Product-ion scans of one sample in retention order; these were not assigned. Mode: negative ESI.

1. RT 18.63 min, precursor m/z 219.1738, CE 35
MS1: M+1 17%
(219.174, 100.0),
(92.637, 1.0),
(84.030, 0.9)

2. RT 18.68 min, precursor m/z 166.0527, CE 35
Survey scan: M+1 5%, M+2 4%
(166.053, 100.0),
(79.956, 34.4),
(80.964, 3.4)

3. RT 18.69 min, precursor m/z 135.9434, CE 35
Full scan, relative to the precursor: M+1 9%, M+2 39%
(109.940, 100.0),
(135.943, 72.8)

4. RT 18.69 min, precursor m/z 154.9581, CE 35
(154.958, 100.0),
(136.947, 5.2),
(132.983, 2.2)

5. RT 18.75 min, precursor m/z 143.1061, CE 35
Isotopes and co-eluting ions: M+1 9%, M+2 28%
(143.106, 100.0),
(76.990, 26.9),
(99.044, 13.6)

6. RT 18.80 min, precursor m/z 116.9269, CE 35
(116.927, 100.0),
(99.924, 20.3),
(73.028, 1.1)

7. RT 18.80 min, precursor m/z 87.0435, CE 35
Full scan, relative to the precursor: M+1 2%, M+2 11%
(87.044, 100.0),
(82.040, 4.4),
(67.889, 3.8)

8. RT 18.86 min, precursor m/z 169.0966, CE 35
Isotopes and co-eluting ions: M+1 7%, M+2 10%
(169.097, 100.0),
(125.095, 8.6),
(71.012, 8.3),
(99.064, 4.1),
(94.001, 3.2)

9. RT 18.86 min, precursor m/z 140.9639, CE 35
(74.992, 100.0),
(56.994, 4.6),
(60.991, 2.7),
(88.940, 2.6)

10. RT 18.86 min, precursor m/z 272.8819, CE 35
(116.927, 100.0),
(166.053, 10.5),
(65.084, 5.5),
(70.025, 4.9)

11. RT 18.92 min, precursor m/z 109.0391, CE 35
(67.017, 100.0),
(78.794, 91.1),
(93.465, 89.2),
(97.386, 86.9),
(70.236, 80.6),
(81.366, 78.9),
(60.678, 68.8),
(52.940, 63.5)

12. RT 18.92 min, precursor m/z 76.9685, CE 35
(76.968, 100.0),
(58.970, 3.2)

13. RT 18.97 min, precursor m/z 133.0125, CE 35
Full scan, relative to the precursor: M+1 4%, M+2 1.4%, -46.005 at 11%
(115.002, 100.0),
(71.012, 40.7),
(133.013, 38.8),
(72.991, 9.4),
(89.023, 7.1)

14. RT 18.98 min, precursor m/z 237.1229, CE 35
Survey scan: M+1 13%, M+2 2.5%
(237.123, 100.0),
(193.133, 15.8),
(186.728, 4.0),
(98.248, 3.7),
(124.242, 3.6),
(130.302, 3.5),
(133.492, 3.4),
(61.607, 3.4),
(50.395, 3.2),
(60.631, 3.0),
(62.707, 3.0),
(53.726, 3.0)

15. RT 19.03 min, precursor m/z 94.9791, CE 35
(76.968, 100.0),
(94.979, 47.6),
(58.970, 2.6)

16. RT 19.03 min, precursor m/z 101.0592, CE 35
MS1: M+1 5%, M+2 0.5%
(101.059, 100.0),
(74.992, 18.6),
(56.994, 7.4),
(60.991, 5.0),
(55.903, 1.5)

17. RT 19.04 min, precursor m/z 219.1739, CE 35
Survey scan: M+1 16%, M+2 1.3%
(219.174, 100.0),
(163.609, 1.1),
(99.955, 1.0),
(59.040, 0.7)

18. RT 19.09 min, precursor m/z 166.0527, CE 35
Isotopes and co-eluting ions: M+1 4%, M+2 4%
(166.053, 100.0),
(79.956, 34.4),
(80.964, 2.5)

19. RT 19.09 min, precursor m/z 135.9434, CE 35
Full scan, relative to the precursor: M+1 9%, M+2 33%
(109.940, 100.0),
(135.943, 75.1)

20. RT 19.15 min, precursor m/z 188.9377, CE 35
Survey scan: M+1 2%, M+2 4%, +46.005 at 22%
(188.938, 100.0),
(56.994, 44.5),
(114.963, 36.6),
(148.960, 15.3),
(59.984, 9.3),
(82.973, 5.5),
(146.143, 3.3),
(156.934, 3.0)

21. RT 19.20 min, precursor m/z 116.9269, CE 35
(116.927, 100.0),
(99.924, 22.0),
(73.028, 1.0),
(90.970, 0.8)

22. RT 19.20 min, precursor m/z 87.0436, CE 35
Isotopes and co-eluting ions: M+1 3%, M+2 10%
(87.044, 100.0),
(77.524, 5.1),
(53.707, 4.5),
(81.104, 4.3),
(73.479, 4.2),
(52.484, 3.7)

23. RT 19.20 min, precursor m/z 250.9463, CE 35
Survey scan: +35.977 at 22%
(214.925, 100.0),
(232.936, 11.0),
(99.926, 2.4)

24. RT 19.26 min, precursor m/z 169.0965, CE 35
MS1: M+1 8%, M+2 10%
(169.097, 100.0),
(71.012, 6.5),
(125.095, 5.1),
(121.832, 3.7),
(56.955, 3.2)

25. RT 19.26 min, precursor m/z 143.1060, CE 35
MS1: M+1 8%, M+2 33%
(143.106, 100.0),
(76.990, 33.3),
(99.043, 13.9),
(71.012, 6.0),
(62.988, 5.2),
(62.942, 4.6)

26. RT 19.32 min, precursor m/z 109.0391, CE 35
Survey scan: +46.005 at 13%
(107.115, 100.0),
(80.242, 97.3),
(71.474, 86.2),
(66.360, 85.2),
(63.974, 82.7),
(50.237, 78.4)

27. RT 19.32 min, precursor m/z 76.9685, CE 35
(76.968, 100.0),
(58.970, 3.0)

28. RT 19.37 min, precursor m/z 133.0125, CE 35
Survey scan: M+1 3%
(115.002, 100.0),
(133.013, 49.8),
(71.012, 35.8),
(72.991, 9.9),
(89.023, 8.1),
(68.994, 2.6),
(61.990, 2.2)

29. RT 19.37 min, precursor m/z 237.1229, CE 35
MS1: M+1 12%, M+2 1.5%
(237.123, 100.0),
(193.132, 19.5),
(127.154, 4.5),
(103.958, 4.3),
(57.935, 3.2),
(50.053, 2.8)

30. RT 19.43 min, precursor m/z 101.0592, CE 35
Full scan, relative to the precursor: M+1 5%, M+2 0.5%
(101.059, 100.0),
(74.992, 17.4),
(56.994, 5.6),
(60.991, 4.9),
(71.012, 2.8),
(82.053, 1.4)

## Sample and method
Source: Homo sapiens
Mass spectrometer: Thermo Q Exactive Orbitrap
Study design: Primary NK cells from human blood and mouse spleen were profiled by metabolomics either freshly isolated or after 3 days of IL-2/IL-15 culture. The design compares naive and cytokine-activated NK cells.
Sample: time: day 3; treatment: IL-2 and IL-15 stimulation; material: primary NK cells from blood
Title: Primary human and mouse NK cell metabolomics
